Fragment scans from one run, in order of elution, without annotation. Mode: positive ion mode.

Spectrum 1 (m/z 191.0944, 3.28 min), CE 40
mz_values = np.array([180.9604,167.0580,149.0487,149.0226,128.0193,110.0096,107.0007,88.9901,70.9800,68.9825])
intensity_values = np.array([0.09,0.13,0.43,0.25,0.23,0.11,0.89,1.00,0.69,0.12])

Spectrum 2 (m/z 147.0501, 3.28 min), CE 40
mz_values = np.array([119.0851,119.0501,108.0119,105.0034,91.0553,86.9927,68.9827])
intensity_values = np.array([0.41,0.58,0.36,0.81,0.66,1.00,0.47])

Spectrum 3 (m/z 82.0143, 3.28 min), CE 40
mz_values = np.array([82.0141,80.0348,71.0295,62.0243,55.0548])
intensity_values = np.array([0.14,0.03,1.00,0.54,0.12])

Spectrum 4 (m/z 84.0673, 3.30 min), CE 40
mz_values = np.array([81.0335,72.0282,63.0230,56.0580,56.0504,53.0027])
intensity_values = np.array([0.03,1.00,0.40,0.05,0.06,0.04])

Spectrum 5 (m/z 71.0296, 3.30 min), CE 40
mz_values = np.array([71.0296,62.5250,62.0241,57.0578,55.0548])
intensity_values = np.array([1.00,0.07,0.36,0.18,0.56])

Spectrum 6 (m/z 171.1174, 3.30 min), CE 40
mz_values = np.array([149.0483,148.0514,130.0170,129.0202,128.0198,125.1120,124.1057,112.0061,111.0099,107.0008,106.0044,105.0034,102.0217,101.0261,88.9904,87.9939,86.9930,84.0117,83.0154,70.9802,69.9834,68.9826])
intensity_values = np.array([0.14,0.21,0.42,0.44,0.10,1.00,0.21,0.14,0.17,0.57,0.58,0.27,0.13,0.11,0.74,0.81,0.35,0.14,0.16,0.52,0.57,0.23])

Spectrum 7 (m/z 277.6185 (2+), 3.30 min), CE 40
mz_values = np.array([303.1069,277.6172,269.1152,268.6140,254.1359,243.1186,242.1295,241.6269,235.9726,234.9729,233.6201,233.1227,232.6206,224.1141,212.9521,211.9575,149.0218,114.0927,104.7784,88.0022,86.0966,54.5725])
intensity_values = np.array([0.10,0.74,0.10,0.32,0.19,0.18,0.20,0.15,0.10,0.09,0.09,0.29,0.78,0.10,0.11,0.12,0.16,0.10,0.08,0.09,1.00,0.08])

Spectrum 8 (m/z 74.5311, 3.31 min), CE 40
mz_values = np.array([72.0284,71.5303,71.0292,63.0232,62.5248,58.0294,57.0341,56.0500])
intensity_values = np.array([0.82,1.00,0.13,0.31,0.48,0.18,0.34,0.36])

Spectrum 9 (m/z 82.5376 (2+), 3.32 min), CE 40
mz_values = np.array([100.0245,80.0348,72.0282,71.5301,71.0295,63.0230,62.5249,62.0243,55.0548])
intensity_values = np.array([0.12,0.03,0.14,0.19,1.00,0.07,0.09,0.48,0.14])

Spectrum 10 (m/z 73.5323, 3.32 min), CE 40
mz_values = np.array([72.0284,71.5304,71.0296,63.0232,62.5250,62.0243,61.0110,56.0501,55.0548])
intensity_values = np.array([0.13,0.16,1.00,0.04,0.05,0.35,0.07,0.04,0.17])

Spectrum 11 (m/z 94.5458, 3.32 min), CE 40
mz_values = np.array([82.0141,80.0347,72.0282,71.0295,63.0230,62.0243])
intensity_values = np.array([0.08,0.03,0.19,1.00,0.07,0.46])

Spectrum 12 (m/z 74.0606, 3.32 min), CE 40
mz_values = np.array([74.0605,72.0282,71.5302,71.0296,63.0230,62.5252,62.0244,57.0342,56.0497])
intensity_values = np.array([1.00,0.09,0.12,0.75,0.05,0.06,0.30,0.04,0.04])

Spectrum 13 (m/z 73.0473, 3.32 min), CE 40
mz_values = np.array([73.0473,71.5301,71.0296,62.5251,62.0243,61.0106,56.0499,55.0548])
intensity_values = np.array([0.39,0.12,1.00,0.04,0.40,0.08,0.04,0.24])

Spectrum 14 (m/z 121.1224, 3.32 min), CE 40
mz_values = np.array([107.0728,105.0698,104.0579,103.0537,98.0213,95.0500,93.0703,91.0551,79.0551,65.0393])
intensity_values = np.array([0.57,0.43,0.67,0.47,0.35,0.38,0.96,0.62,0.60,1.00])

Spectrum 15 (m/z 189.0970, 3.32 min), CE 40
mz_values = np.array([165.0608,148.0518,147.0494,129.0396,123.0138,106.0040,105.0034,87.9937,86.9930,72.0807,69.9832,68.9826])
intensity_values = np.array([0.06,0.06,0.37,0.03,0.05,0.10,0.78,0.14,1.00,0.04,0.08,0.58])

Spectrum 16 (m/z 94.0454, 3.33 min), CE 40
mz_values = np.array([82.0141,80.0348,72.0282,71.0295,63.0229,62.0243])
intensity_values = np.array([0.06,0.03,0.13,1.00,0.05,0.43])

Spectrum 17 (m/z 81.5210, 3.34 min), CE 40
mz_values = np.array([79.0546,71.0295,62.0243])
intensity_values = np.array([0.09,1.00,0.47])

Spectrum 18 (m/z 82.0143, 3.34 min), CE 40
mz_values = np.array([82.0142,80.0348,71.0296,62.0243,55.0548])
intensity_values = np.array([0.14,0.04,1.00,0.55,0.11])

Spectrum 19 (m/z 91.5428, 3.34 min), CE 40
mz_values = np.array([84.0113,82.0142,80.0369,74.0463,73.0472,72.9377,71.0293,65.0390,62.0242,56.9652])
intensity_values = np.array([0.05,0.24,0.05,0.05,1.00,0.09,0.16,0.24,0.07,0.10])

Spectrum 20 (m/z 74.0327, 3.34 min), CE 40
mz_values = np.array([72.0283,71.5302,71.0296,63.0231,62.5252,62.0243,57.0341,56.0500])
intensity_values = np.array([0.18,0.16,1.00,0.05,0.08,0.39,0.04,0.04])

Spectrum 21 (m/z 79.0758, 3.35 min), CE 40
mz_values = np.array([77.0390,63.9980,62.8888,61.0113,60.9870,56.9652,53.0392,53.0028,52.5288,51.0236])
intensity_values = np.array([0.16,0.34,0.06,0.15,0.08,0.19,1.00,0.25,0.06,0.08])

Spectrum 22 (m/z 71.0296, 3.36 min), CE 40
mz_values = np.array([71.0295,62.0243,57.0580,55.0547,53.0028,52.6222])
intensity_values = np.array([1.00,0.41,0.19,0.49,0.05,0.04])

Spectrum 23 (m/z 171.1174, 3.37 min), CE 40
mz_values = np.array([149.0478,148.0525,130.0168,129.0205,128.0199,125.1121,124.1057,112.0060,111.0098,107.0008,106.0043,105.0034,102.0223,101.0255,88.9903,87.9939,86.9930,84.0115,83.0151,70.9801,69.9835,68.9825])
intensity_values = np.array([0.15,0.20,0.41,0.42,0.10,1.00,0.17,0.17,0.18,0.56,0.58,0.27,0.14,0.12,0.68,0.79,0.36,0.14,0.15,0.51,0.49,0.23])

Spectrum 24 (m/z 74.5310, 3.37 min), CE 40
mz_values = np.array([72.0282,71.5302,71.0295,63.0230,62.9900,62.5245,58.0294,57.0339,56.9652,56.0583,56.0499])
intensity_values = np.array([0.98,1.00,0.10,0.24,0.08,0.33,0.10,0.32,0.11,0.08,0.20])

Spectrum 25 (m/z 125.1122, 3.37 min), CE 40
mz_values = np.array([125.1122,108.0453,107.0795,106.0726,102.9715,102.0219,97.0952,84.9601,84.0117])
intensity_values = np.array([1.00,0.04,0.16,0.14,0.04,0.15,0.05,0.62,0.11])

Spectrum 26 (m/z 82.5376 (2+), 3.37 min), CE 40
mz_values = np.array([100.0245,80.0349,72.0282,71.5302,71.0295,63.0230,62.5250,62.0243,55.0548])
intensity_values = np.array([0.12,0.03,0.13,0.18,1.00,0.06,0.08,0.48,0.14])

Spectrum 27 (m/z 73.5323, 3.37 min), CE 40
mz_values = np.array([72.0283,71.5302,71.0296,63.0232,62.5249,62.0243,61.0106,56.0501,55.0548])
intensity_values = np.array([0.13,0.19,1.00,0.05,0.06,0.40,0.06,0.05,0.15])

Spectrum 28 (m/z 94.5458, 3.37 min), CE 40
mz_values = np.array([82.0141,80.0346,72.0282,71.0295,63.0230,62.0243])
intensity_values = np.array([0.08,0.04,0.19,1.00,0.09,0.47])

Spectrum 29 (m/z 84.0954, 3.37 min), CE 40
mz_values = np.array([81.0337,72.0283,63.0230,56.0582,56.0499,53.0027])
intensity_values = np.array([0.03,1.00,0.43,0.05,0.05,0.03])

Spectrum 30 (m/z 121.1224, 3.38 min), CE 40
mz_values = np.array([107.0733,105.0694,104.0580,100.9734,93.0700,91.0545,80.0714,65.0387,53.0767])
intensity_values = np.array([0.52,0.73,1.00,0.42,0.80,0.43,0.37,0.72,0.37])

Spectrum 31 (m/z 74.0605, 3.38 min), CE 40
mz_values = np.array([74.0605,72.0284,71.5302,71.0296,63.0232,62.5251,62.0244,57.0341,56.0501])
intensity_values = np.array([1.00,0.08,0.12,0.63,0.03,0.05,0.28,0.04,0.04])

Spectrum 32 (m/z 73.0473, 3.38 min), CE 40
mz_values = np.array([73.0473,71.5301,71.0296,62.5249,62.0243,61.0109,56.0498,55.0548])
intensity_values = np.array([0.42,0.14,1.00,0.05,0.43,0.09,0.04,0.21])

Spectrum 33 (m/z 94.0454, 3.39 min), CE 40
mz_values = np.array([82.0142,72.0282,71.0296,63.0229,62.0243])
intensity_values = np.array([0.07,0.13,1.00,0.05,0.43])

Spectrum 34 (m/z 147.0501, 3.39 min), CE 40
mz_values = np.array([135.9328,105.0036,91.0544,86.9929,80.0719,80.0606])
intensity_values = np.array([0.31,1.00,0.50,0.91,0.32,0.39])

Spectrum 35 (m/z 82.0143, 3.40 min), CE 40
mz_values = np.array([82.0141,80.0348,71.0295,62.0243,55.0548])
intensity_values = np.array([0.13,0.04,1.00,0.54,0.12])

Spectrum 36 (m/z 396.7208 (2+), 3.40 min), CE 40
mz_values = np.array([597.7429,592.3205,528.1856,511.6999,287.3308,223.1079,211.1185,201.1239,173.1276,172.1093,168.2835,167.0876,166.0870,155.0818,129.1019,128.1080,120.0812,115.0867,90.6348,86.0969,70.0656,60.0449])
intensity_values = np.array([0.12,0.13,0.10,0.09,0.09,0.23,0.10,0.12,1.00,0.10,0.10,0.09,0.33,0.12,0.10,0.10,0.58,0.24,0.09,0.87,0.56,0.28])

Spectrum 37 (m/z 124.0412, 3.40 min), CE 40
mz_values = np.array([124.0398,107.0802,106.0729,105.0681,102.0219,101.0260,100.0246,84.0122,83.0155,82.0142,81.0533,80.0499])
intensity_values = np.array([1.00,0.40,0.57,0.15,0.56,0.48,0.14,0.42,0.38,0.14,0.15,0.21])

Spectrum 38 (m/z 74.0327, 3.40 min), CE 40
mz_values = np.array([72.0283,71.5303,71.0295,63.0233,62.5250,62.0243,57.0341,56.0500])
intensity_values = np.array([0.15,0.19,1.00,0.05,0.05,0.43,0.04,0.06])

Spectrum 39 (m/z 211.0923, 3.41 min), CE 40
mz_values = np.array([191.9833,147.0508,128.0193,110.0088,105.0037,86.9933,82.0137,70.0656,68.9828])
intensity_values = np.array([0.14,0.52,1.00,0.48,0.26,0.71,0.24,0.24,0.64])

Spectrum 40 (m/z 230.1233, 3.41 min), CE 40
mz_values = np.array([224.9279,199.0434,147.0500,128.0197,105.0034,86.9929,84.9603,72.0814,68.9828])
intensity_values = np.array([0.32,0.28,0.95,0.38,0.45,1.00,0.41,0.44,0.43])

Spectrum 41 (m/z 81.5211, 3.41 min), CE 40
mz_values = np.array([79.0546,71.0295,62.0243])
intensity_values = np.array([0.09,1.00,0.53])

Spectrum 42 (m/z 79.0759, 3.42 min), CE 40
mz_values = np.array([77.0390,63.9982,61.0114,60.9869,56.9653,53.0391,53.0027])
intensity_values = np.array([0.17,0.28,0.07,0.06,0.12,1.00,0.27])

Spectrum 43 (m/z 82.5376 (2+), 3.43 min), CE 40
mz_values = np.array([100.0244,80.0349,72.0282,71.5301,71.0295,63.0230,62.5249,62.0243,55.0548])
intensity_values = np.array([0.12,0.04,0.14,0.19,1.00,0.06,0.07,0.46,0.14])

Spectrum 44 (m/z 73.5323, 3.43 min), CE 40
mz_values = np.array([72.0283,71.5302,71.0295,63.0231,62.5250,62.0243,61.0110,56.0504,55.0548])
intensity_values = np.array([0.12,0.15,1.00,0.04,0.05,0.42,0.08,0.04,0.17])

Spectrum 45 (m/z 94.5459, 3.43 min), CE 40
mz_values = np.array([82.0141,80.0349,72.0282,71.0296,63.0230,62.0243])
intensity_values = np.array([0.09,0.04,0.20,1.00,0.09,0.46])

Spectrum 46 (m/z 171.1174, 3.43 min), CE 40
mz_values = np.array([149.0481,148.0513,130.0167,129.0201,128.0182,125.1121,124.1057,112.0061,111.0103,107.0007,106.0044,105.0033,102.0218,101.0254,88.9904,87.9939,86.9929,84.0115,83.0152,70.9800,69.9834,68.9826])
intensity_values = np.array([0.14,0.20,0.42,0.47,0.09,1.00,0.16,0.15,0.17,0.60,0.61,0.26,0.11,0.10,0.69,0.79,0.35,0.13,0.14,0.48,0.49,0.21])

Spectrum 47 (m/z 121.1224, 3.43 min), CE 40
mz_values = np.array([104.0580,93.0701,91.0545,65.0389])
intensity_values = np.array([0.76,1.00,0.69,0.47])

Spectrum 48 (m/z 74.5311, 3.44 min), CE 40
mz_values = np.array([72.5306,72.0283,71.5302,71.0292,63.0232,62.5250,62.0240,58.0289,57.0341,56.9651,56.0501])
intensity_values = np.array([0.07,0.80,1.00,0.08,0.28,0.29,0.08,0.13,0.35,0.09,0.24])

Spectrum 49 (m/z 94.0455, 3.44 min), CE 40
mz_values = np.array([82.0142,80.0348,72.0282,71.0296,63.0230,62.0243])
intensity_values = np.array([0.07,0.04,0.14,1.00,0.06,0.44])

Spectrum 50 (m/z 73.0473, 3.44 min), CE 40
mz_values = np.array([73.0473,71.5303,71.0295,62.5250,62.0243,61.0108,56.0502,55.0547])
intensity_values = np.array([0.38,0.11,1.00,0.04,0.41,0.10,0.04,0.19])

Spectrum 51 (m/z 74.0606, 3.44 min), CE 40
mz_values = np.array([74.0605,72.0283,71.5302,71.0295,63.0230,62.5251,62.0243,58.0291,57.0340,56.0501])
intensity_values = np.array([1.00,0.10,0.12,0.67,0.04,0.04,0.28,0.02,0.03,0.04])

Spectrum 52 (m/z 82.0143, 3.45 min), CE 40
mz_values = np.array([82.0142,80.0348,71.0296,62.0243,55.0548])
intensity_values = np.array([0.13,0.03,1.00,0.52,0.11])

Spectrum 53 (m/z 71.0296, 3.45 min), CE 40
mz_values = np.array([71.0296,62.0243,57.0580,55.0548,53.0026])
intensity_values = np.array([1.00,0.35,0.22,0.59,0.06])

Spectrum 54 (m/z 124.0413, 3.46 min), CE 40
mz_values = np.array([124.0392,107.0798,106.0726,102.0224,101.0251,84.0114,83.0150,80.0494])
intensity_values = np.array([1.00,0.42,0.64,0.67,0.52,0.33,0.33,0.20])

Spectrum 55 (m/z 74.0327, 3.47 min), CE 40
mz_values = np.array([72.0284,71.5302,71.0295,63.0230,62.5253,62.0243,57.0340,56.0501])
intensity_values = np.array([0.13,0.20,1.00,0.06,0.06,0.41,0.04,0.05])

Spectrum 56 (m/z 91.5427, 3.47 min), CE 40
mz_values = np.array([82.0145,80.0371,73.0472,72.9374,71.0296,65.0391,62.0244,56.9653,52.9950])
intensity_values = np.array([0.27,0.05,1.00,0.09,0.17,0.49,0.05,0.11,0.05])

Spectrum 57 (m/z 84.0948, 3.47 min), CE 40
mz_values = np.array([81.0336,72.0283,63.0230,56.0585,56.0503,53.0031])
intensity_values = np.array([0.04,1.00,0.40,0.05,0.05,0.04])

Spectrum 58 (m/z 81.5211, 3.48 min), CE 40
mz_values = np.array([79.0546,71.0295,62.0243])
intensity_values = np.array([0.09,1.00,0.50])

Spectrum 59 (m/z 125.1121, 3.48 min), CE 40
mz_values = np.array([125.1121,108.0849,108.0427,107.0791,106.0731,102.0218,98.1013,97.0947,84.9601,84.0112,69.0340])
intensity_values = np.array([1.00,0.05,0.05,0.13,0.13,0.14,0.04,0.04,0.52,0.08,0.04])

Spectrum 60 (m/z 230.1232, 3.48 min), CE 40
mz_values = np.array([147.0505,128.0186,105.0037,86.9931,72.0811,68.9827])
intensity_values = np.array([1.00,0.36,0.58,0.93,0.29,0.74])

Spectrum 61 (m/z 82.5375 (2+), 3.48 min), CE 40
mz_values = np.array([100.0246,80.0348,72.0282,71.5302,71.0295,63.0230,62.5250,62.0243,55.0547])
intensity_values = np.array([0.12,0.03,0.14,0.20,1.00,0.06,0.09,0.50,0.14])

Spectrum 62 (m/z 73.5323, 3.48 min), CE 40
mz_values = np.array([72.0285,71.5303,71.0295,63.0233,62.5250,62.0243,61.0109,57.0340,56.0501,55.0547])
intensity_values = np.array([0.13,0.15,1.00,0.04,0.05,0.42,0.10,0.03,0.06,0.20])

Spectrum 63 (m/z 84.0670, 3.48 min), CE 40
mz_values = np.array([81.0343,72.0282,63.0229,56.0587,56.0506,53.0033])
intensity_values = np.array([0.05,1.00,0.41,0.04,0.04,0.04])

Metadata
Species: Homo sapiens
Mass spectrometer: Thermo Q Exactive HF-X Orbitrap
Genotype: ESRP1 knockdown (shRNA)
Material: gastric cancer cells
Method: positive ion mode
Strain: SNU-668 Erastin-resistant
Sample: chromatography: Reversed phase; ACQUITY UPLC HSS T3 (100 x 2.1 mm, 1.8 µm); treatment: Knockout
Project: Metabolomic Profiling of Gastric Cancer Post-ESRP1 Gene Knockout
